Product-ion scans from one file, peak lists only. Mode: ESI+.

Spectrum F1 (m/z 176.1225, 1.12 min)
175.119 100
176.116 1
176.122 6

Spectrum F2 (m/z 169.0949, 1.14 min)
169.095 100

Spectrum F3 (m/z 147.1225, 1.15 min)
147.123 100

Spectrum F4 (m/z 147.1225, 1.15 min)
84.045 7
84.082 100
130.050 4
130.087 20

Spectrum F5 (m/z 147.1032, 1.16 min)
147.103 100

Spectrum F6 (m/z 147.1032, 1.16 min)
84.045 6
84.082 100
130.050 4
130.087 19

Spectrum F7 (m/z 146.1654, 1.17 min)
146.165 100

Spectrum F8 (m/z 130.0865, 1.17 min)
130.087 100

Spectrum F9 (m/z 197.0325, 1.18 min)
195.033 15
197.033 100

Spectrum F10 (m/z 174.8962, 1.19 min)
174.896 100

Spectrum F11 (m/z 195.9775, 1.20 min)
195.977 100

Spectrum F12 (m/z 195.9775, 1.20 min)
94.930 90
110.108 30
151.951 65
195.978 100

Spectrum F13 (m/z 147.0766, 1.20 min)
147.077 100

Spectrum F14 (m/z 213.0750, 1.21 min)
213.075 100

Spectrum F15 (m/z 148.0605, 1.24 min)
148.061 100

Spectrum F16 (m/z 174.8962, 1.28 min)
174.896 100

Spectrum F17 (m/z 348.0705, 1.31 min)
348.071 100

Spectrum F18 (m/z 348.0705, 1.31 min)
97.029 5
136.062 100
348.071 16

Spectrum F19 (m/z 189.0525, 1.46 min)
189.052 100

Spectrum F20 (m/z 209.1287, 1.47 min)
209.129 100

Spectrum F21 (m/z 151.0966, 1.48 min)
147.101 4
151.097 100

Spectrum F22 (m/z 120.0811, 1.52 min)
120.081 100

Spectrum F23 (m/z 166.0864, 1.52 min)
166.086 100

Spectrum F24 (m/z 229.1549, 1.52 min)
229.155 100

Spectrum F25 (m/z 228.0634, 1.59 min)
228.063 100

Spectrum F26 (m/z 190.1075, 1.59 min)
190.107 100

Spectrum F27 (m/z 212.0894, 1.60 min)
212.089 100

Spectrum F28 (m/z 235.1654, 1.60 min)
235.165 100

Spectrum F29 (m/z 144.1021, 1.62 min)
144.102 100

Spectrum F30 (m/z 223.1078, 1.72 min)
223.108 100
